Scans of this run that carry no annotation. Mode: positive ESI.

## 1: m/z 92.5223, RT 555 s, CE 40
{"mz": [51.8606, 60.9582, 67.3958, 67.9012, 69.5064, 84.1134],
 "relInt": [55, 78, 73, 63, 100, 55]}

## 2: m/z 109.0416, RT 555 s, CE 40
{"mz": [72.9371, 74.9978, 77.9990, 86.0065, 87.0040, 90.9477, 95.0114, 96.0095],
 "relInt": [5, 2, 5, 11, 100, 4, 2, 26]}

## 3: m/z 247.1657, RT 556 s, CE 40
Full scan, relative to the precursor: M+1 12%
{"mz": [64.0904, 107.0686, 124.0871, 130.0652],
 "relInt": [6, 6, 100, 9]}

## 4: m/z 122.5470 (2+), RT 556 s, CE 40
{"mz": [56.9651, 58.5048, 67.5100, 70.0126, 76.5151, 79.0179, 79.5197, 85.5204, 88.0231, 88.5250, 90.5258, 97.0286, 99.5309],
 "relInt": [91, 13, 46, 9, 41, 100, 4, 4, 98, 4, 4, 8, 4]}

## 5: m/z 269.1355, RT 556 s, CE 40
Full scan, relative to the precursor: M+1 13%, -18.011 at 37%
{"mz": [50.9693, 53.1627, 61.3310, 83.8538, 130.7290, 139.0141],
 "relInt": [84, 81, 94, 94, 100, 94]}

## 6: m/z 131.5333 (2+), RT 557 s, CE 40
{"mz": [56.9651, 60.0448, 67.5099, 72.9373, 76.5152, 77.0129, 77.9988, 85.5206, 86.0180, 87.0040, 87.5059, 88.0042, 88.0231, 88.5207, 89.0019, 90.9480, 94.5260, 96.0094, 97.0095, 97.0285, 97.5113, 98.0072, 98.5119, 99.5121, 100.5100, 106.0146, 107.0123, 108.5177, 108.9585, 113.9635, 115.9641, 116.9724, 117.9593, 133.9744, 135.9699, 138.9798],
 "relInt": [21, 9, 6, 5, 50, 11, 3, 42, 11, 87, 10, 54, 26, 4, 13, 3, 3, 23, 100, 17, 5, 26, 10, 21, 5, 12, 3, 10, 3, 15, 16, 10, 5, 17, 4, 3]}

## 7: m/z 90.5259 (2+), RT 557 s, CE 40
{"mz": [56.9651, 58.0410, 67.5100, 69.7157, 72.2142, 73.5905, 75.1906, 76.1522, 76.5149, 80.3074, 83.6195, 85.5206, 136.0140, 152.2998],
 "relInt": [100, 7, 41, 7, 7, 7, 8, 6, 65, 7, 7, 8, 7, 7]}

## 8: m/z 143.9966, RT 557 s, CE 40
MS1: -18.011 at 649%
{"mz": [56.9652, 62.9294, 78.9970, 81.0144, 84.9597, 90.0198, 97.0077, 99.0033, 102.9705, 121.9660, 122.0191],
 "relInt": [4, 35, 7, 7, 17, 8, 29, 5, 4, 46, 100]}

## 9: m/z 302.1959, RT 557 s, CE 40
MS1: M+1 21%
{"mz": [60.9956, 84.9597, 99.9954, 112.9180],
 "relInt": [72, 100, 64, 77]}

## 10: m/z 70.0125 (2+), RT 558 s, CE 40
{"mz": [57.7655, 102.1053],
 "relInt": [100, 99]}

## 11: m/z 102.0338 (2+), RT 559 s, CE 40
{"mz": [56.9651, 58.5049, 59.0607, 60.0448, 61.0398, 67.5100, 70.0126, 76.5153, 79.0179, 85.5206, 88.0231, 97.0286],
 "relInt": [100, 9, 2, 18, 6, 41, 2, 49, 25, 8, 36, 5]}

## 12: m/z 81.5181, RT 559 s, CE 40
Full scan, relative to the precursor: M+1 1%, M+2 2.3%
{"mz": [54.2740, 56.9651, 67.5100, 75.3184, 76.5153],
 "relInt": [9, 100, 42, 9, 45]}

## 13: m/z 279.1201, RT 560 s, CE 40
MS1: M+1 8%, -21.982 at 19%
{"mz": [181.9119, 191.9281, 279.1208],
 "relInt": [21, 20, 100]}

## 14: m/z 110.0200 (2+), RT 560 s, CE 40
{"mz": [56.9651, 72.9370, 76.5151, 77.9984, 86.0065, 86.5059, 87.0040, 87.5057, 88.0043, 90.9477, 96.0095, 97.0096, 98.5122, 113.9635, 131.9740],
 "relInt": [3, 6, 3, 4, 3, 5, 100, 5, 3, 3, 28, 4, 5, 29, 21]}

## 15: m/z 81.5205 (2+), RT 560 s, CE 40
{"mz": [56.9651, 67.5099, 76.5150, 84.1559, 87.9299, 98.1704, 99.3790, 142.4872],
 "relInt": [100, 52, 18, 11, 11, 10, 11, 14]}

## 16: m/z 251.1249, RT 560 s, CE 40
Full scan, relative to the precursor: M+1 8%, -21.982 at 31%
{"mz": [50.4845, 67.4470, 100.9667, 173.2645, 251.1260],
 "relInt": [20, 21, 22, 20, 100]}

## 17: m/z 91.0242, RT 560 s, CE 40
{"mz": [51.0351, 51.7490, 56.5791, 56.9651, 60.8533, 67.5100, 76.5151, 89.0296],
 "relInt": [6, 6, 6, 100, 6, 43, 58, 6]}

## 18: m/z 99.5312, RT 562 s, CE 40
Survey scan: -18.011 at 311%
{"mz": [56.9651, 72.0443, 76.5151],
 "relInt": [100, 26, 42]}

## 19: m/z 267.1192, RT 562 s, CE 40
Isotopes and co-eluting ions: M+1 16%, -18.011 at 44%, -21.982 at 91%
{"mz": [82.8431, 103.6813, 137.7772, 140.6948, 150.6791, 165.4026, 176.4640, 219.4166],
 "relInt": [93, 99, 96, 82, 100, 97, 85, 90]}

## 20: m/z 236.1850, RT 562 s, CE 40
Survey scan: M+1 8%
{"mz": [65.9657, 85.4506, 162.4364],
 "relInt": [100, 91, 97]}

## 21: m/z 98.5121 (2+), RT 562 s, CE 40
{"mz": [51.6174, 56.9651, 57.0451, 57.0531, 72.0447, 76.5154, 87.0041, 113.9641, 116.4467, 131.9746],
 "relInt": [11, 100, 61, 18, 14, 19, 76, 27, 12, 17]}

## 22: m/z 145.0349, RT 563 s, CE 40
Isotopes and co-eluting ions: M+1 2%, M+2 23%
{"mz": [60.9579, 62.9293, 78.9970, 81.0144, 84.9598, 90.0198, 92.0827, 97.0077, 99.0032, 102.9701, 121.9661, 122.0192, 145.0357],
 "relInt": [4, 41, 8, 5, 15, 6, 2, 30, 4, 2, 56, 100, 2]}

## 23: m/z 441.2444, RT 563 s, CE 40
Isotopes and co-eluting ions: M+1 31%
{"mz": [60.3040, 60.3760, 70.4106, 169.7470, 441.2412],
 "relInt": [18, 17, 19, 21, 100]}

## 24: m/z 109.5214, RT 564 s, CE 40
{"mz": [72.9369, 77.9986, 86.0064, 87.0040, 90.9477, 96.0094],
 "relInt": [6, 5, 4, 100, 4, 26]}

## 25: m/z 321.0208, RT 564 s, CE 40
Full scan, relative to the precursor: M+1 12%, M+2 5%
{"mz": [56.9650, 108.9939, 124.8734, 136.9580, 193.0173, 195.0321, 211.0277, 213.0435, 229.0382, 252.9235, 274.9885, 292.9987, 318.1275],
 "relInt": [22, 4, 4, 5, 25, 7, 100, 25, 27, 4, 21, 33, 4]}

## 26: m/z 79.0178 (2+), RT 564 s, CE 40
{"mz": [52.0186, 54.2300, 56.9651, 60.0447, 63.6493, 67.5103, 75.0353, 85.9174, 94.5354, 109.6119, 132.9483],
 "relInt": [28, 18, 100, 92, 21, 26, 20, 25, 20, 22, 23]}

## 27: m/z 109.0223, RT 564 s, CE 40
{"mz": [72.9370, 74.9978, 77.9987, 86.0066, 87.0040, 90.9477, 96.0095],
 "relInt": [5, 2, 5, 9, 100, 3, 25]}

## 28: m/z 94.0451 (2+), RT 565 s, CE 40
{"mz": [50.5161, 59.5213, 60.0216, 62.0241, 68.5265, 71.0291, 71.5298, 72.0280, 77.5319, 80.0344, 80.5351, 81.0331, 82.5371, 100.0242, 118.0349],
 "relInt": [4, 21, 3, 4, 15, 100, 13, 7, 3, 50, 9, 6, 11, 5, 3]}

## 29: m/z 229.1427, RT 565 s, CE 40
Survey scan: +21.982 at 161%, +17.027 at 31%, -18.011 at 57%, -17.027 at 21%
{"mz": [116.9010, 137.0248, 152.0257, 170.0952],
 "relInt": [83, 81, 83, 100]}

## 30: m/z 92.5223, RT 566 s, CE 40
{"mz": [51.5985, 62.5473, 64.2149, 67.1341, 80.9844, 82.5229, 87.9058],
 "relInt": [98, 83, 92, 100, 89, 94, 86]}

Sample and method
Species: Canis lupus familiaris
Instrument: Thermo Q Exactive Orbitrap
Sample: material: serum; chromatography: Reversed phase; ACE Excel 2 C18-PFP (100 x 2.1mm, 2um)
Project: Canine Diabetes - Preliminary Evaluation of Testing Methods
